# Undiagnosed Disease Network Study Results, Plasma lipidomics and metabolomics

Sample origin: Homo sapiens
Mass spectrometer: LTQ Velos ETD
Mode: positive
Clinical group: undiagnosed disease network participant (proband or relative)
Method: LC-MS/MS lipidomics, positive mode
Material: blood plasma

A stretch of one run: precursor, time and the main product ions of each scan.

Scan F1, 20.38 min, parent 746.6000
<peaks>
peak_mz: 703.581, h: 69
peak_mz: 623.589, h: 7
peak_mz: 605.573, h: 9
peak_mz: 386.288, h: 5
peak_mz: 186.061, h: 9
peak_mz: 185.086, h: 26
peak_mz: 184.062, h: 100
</peaks>

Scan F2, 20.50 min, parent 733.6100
<peaks>
peak_mz: 186.078, h: 11
peak_mz: 185.077, h: 27
peak_mz: 184.073, h: 100
</peaks>

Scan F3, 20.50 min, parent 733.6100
<peaks>
peak_mz: 715.590, h: 21
peak_mz: 186.035, h: 13
peak_mz: 185.043, h: 29
peak_mz: 184.033, h: 100
</peaks>

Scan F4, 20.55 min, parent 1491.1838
<peaks>
peak_mz: 944.672, h: 94
peak_mz: 943.657, h: 100
peak_mz: 775.609, h: 7
peak_mz: 774.609, h: 9
peak_mz: 761.604, h: 56
peak_mz: 760.627, h: 71
peak_mz: 732.630, h: 37
peak_mz: 731.625, h: 53
</peaks>

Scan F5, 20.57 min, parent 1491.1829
<peaks>
peak_mz: 943.685, h: 100
peak_mz: 774.682, h: 9
peak_mz: 760.623, h: 67
peak_mz: 731.630, h: 47
</peaks>

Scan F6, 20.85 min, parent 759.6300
<peaks>
peak_mz: 741.761, h: 17
peak_mz: 186.099, h: 8
peak_mz: 185.094, h: 30
peak_mz: 184.107, h: 100
</peaks>

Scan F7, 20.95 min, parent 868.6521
<peaks>
peak_mz: 810.701, h: 100
peak_mz: 809.686, h: 17
peak_mz: 808.707, h: 21
peak_mz: 683.666, h: 4
peak_mz: 584.416, h: 6
peak_mz: 506.597, h: 7
peak_mz: 502.400, h: 13
</peaks>

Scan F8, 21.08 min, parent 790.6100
<peaks>
peak_mz: 187.081, h: 9
peak_mz: 186.078, h: 41
peak_mz: 185.077, h: 39
peak_mz: 184.074, h: 100
peak_mz: 125.000, h: 4
</peaks>

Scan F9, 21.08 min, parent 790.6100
<peaks>
peak_mz: 187.058, h: 10
peak_mz: 186.032, h: 46
peak_mz: 185.040, h: 49
peak_mz: 184.072, h: 100
</peaks>

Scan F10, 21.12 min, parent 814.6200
<peaks>
peak_mz: 186.108, h: 5
peak_mz: 185.034, h: 18
peak_mz: 184.061, h: 100
</peaks>

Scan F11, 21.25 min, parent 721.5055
<peaks>
peak_mz: 712.464, h: 6
peak_mz: 704.542, h: 5
peak_mz: 703.658, h: 15
peak_mz: 695.158, h: 8
peak_mz: 691.570, h: 9
peak_mz: 686.594, h: 9
peak_mz: 663.656, h: 6
peak_mz: 661.653, h: 7
peak_mz: 597.643, h: 21
peak_mz: 596.814, h: 8
peak_mz: 575.751, h: 7
peak_mz: 463.272, h: 6
peak_mz: 453.171, h: 6
peak_mz: 425.319, h: 7
peak_mz: 283.325, h: 5
peak_mz: 280.262, h: 12
peak_mz: 269.216, h: 6
peak_mz: 256.267, h: 7
peak_mz: 255.206, h: 5
peak_mz: 186.208, h: 12
peak_mz: 185.110, h: 26
peak_mz: 184.069, h: 100
</peaks>

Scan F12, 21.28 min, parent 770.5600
<peaks>
peak_mz: 711.496, h: 6
peak_mz: 629.542, h: 16
peak_mz: 587.500, h: 18
peak_mz: 565.518, h: 15
peak_mz: 343.311, h: 4
peak_mz: 342.309, h: 7
peak_mz: 341.307, h: 5
peak_mz: 184.073, h: 100
peak_mz: 146.982, h: 26
</peaks>

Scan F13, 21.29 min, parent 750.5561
<peaks>
peak_mz: 626.520, h: 6
peak_mz: 186.077, h: 7
peak_mz: 185.077, h: 20
peak_mz: 184.073, h: 100
peak_mz: 146.982, h: 13
</peaks>

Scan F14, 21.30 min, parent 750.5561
<peaks>
peak_mz: 732.791, h: 11
peak_mz: 707.639, h: 12
peak_mz: 706.597, h: 6
peak_mz: 626.607, h: 90
peak_mz: 625.628, h: 78
peak_mz: 392.374, h: 11
peak_mz: 390.268, h: 13
peak_mz: 387.393, h: 5
peak_mz: 364.289, h: 20
peak_mz: 186.163, h: 5
peak_mz: 185.082, h: 21
peak_mz: 184.070, h: 100
</peaks>

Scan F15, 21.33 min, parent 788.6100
<peaks>
peak_mz: 186.028, h: 5
peak_mz: 185.031, h: 18
peak_mz: 184.048, h: 100
</peaks>

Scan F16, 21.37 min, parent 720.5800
<peaks>
peak_mz: 479.412, h: 7
peak_mz: 186.150, h: 8
peak_mz: 185.025, h: 28
peak_mz: 184.059, h: 100
</peaks>

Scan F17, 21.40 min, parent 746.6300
<peaks>
peak_mz: 728.714, h: 9
peak_mz: 605.612, h: 36
peak_mz: 604.685, h: 5
peak_mz: 185.056, h: 16
peak_mz: 184.060, h: 100
</peaks>

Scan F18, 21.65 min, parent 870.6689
<peaks>
peak_mz: 852.755, h: 5
peak_mz: 812.733, h: 100
peak_mz: 811.673, h: 76
peak_mz: 810.705, h: 7
peak_mz: 687.650, h: 5
peak_mz: 685.673, h: 7
peak_mz: 490.462, h: 8
peak_mz: 464.517, h: 9
</peaks>

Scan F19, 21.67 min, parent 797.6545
<peaks>
peak_mz: 797.664, h: 6
peak_mz: 779.753, h: 15
peak_mz: 737.589, h: 5
peak_mz: 185.065, h: 5
peak_mz: 184.089, h: 100
</peaks>

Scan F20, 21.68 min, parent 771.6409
<peaks>
peak_mz: 753.703, h: 13
peak_mz: 712.624, h: 6
peak_mz: 711.629, h: 15
peak_mz: 184.069, h: 100
</peaks>

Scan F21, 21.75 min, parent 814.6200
<peaks>
peak_mz: 771.528, h: 6
peak_mz: 185.072, h: 22
peak_mz: 184.071, h: 100
</peaks>

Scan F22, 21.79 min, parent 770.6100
<peaks>
peak_mz: 711.616, h: 5
peak_mz: 710.633, h: 13
peak_mz: 629.624, h: 100
peak_mz: 502.368, h: 9
peak_mz: 184.068, h: 97
</peaks>

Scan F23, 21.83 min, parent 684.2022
<peaks>
peak_mz: 475.003, h: 7
peak_mz: 429.089, h: 29
peak_mz: 418.996, h: 5
peak_mz: 400.985, h: 19
peak_mz: 359.029, h: 78
peak_mz: 355.070, h: 62
peak_mz: 341.018, h: 100
peak_mz: 299.062, h: 14
peak_mz: 285.010, h: 21
peak_mz: 281.051, h: 18
peak_mz: 266.999, h: 10
peak_mz: 266.284, h: 9
peak_mz: 239.095, h: 14
peak_mz: 225.043, h: 29
peak_mz: 223.064, h: 7
peak_mz: 221.084, h: 47
peak_mz: 207.032, h: 9
peak_mz: 167.055, h: 4
peak_mz: 149.045, h: 31
peak_mz: 147.066, h: 8
</peaks>

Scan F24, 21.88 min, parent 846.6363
<peaks>
peak_mz: 787.608, h: 91
peak_mz: 786.610, h: 100
peak_mz: 785.850, h: 11
peak_mz: 526.328, h: 16
peak_mz: 184.046, h: 91
</peaks>

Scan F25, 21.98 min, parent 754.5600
<peaks>
peak_mz: 736.620, h: 39
peak_mz: 735.622, h: 7
peak_mz: 394.295, h: 53
peak_mz: 393.315, h: 100
peak_mz: 392.339, h: 66
peak_mz: 363.231, h: 16
peak_mz: 362.251, h: 23
peak_mz: 361.271, h: 14
</peaks>

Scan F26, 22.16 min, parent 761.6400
<peaks>
peak_mz: 743.744, h: 17
peak_mz: 186.048, h: 10
peak_mz: 185.066, h: 29
peak_mz: 184.086, h: 100
</peaks>

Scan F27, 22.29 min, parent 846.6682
<peaks>
peak_mz: 846.671, h: 16
peak_mz: 816.534, h: 10
peak_mz: 788.657, h: 100
peak_mz: 787.577, h: 41
peak_mz: 661.754, h: 14
</peaks>

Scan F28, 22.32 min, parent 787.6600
<peaks>
peak_mz: 769.709, h: 16
peak_mz: 186.042, h: 8
peak_mz: 185.057, h: 23
peak_mz: 184.083, h: 100
</peaks>

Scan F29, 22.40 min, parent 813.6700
<peaks>
peak_mz: 795.756, h: 18
peak_mz: 794.727, h: 8
peak_mz: 186.052, h: 7
peak_mz: 185.053, h: 20
peak_mz: 184.047, h: 100
</peaks>

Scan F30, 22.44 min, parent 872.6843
<peaks>
peak_mz: 855.610, h: 24
peak_mz: 854.764, h: 14
peak_mz: 843.038, h: 9
peak_mz: 842.318, h: 22
peak_mz: 840.696, h: 5
peak_mz: 836.715, h: 8
peak_mz: 834.775, h: 5
peak_mz: 833.741, h: 13
peak_mz: 814.670, h: 93
peak_mz: 813.613, h: 100
peak_mz: 812.653, h: 9
peak_mz: 808.715, h: 4
peak_mz: 807.764, h: 5
peak_mz: 689.653, h: 7
peak_mz: 687.607, h: 7
peak_mz: 570.622, h: 5
peak_mz: 309.260, h: 10
peak_mz: 184.098, h: 11
</peaks>
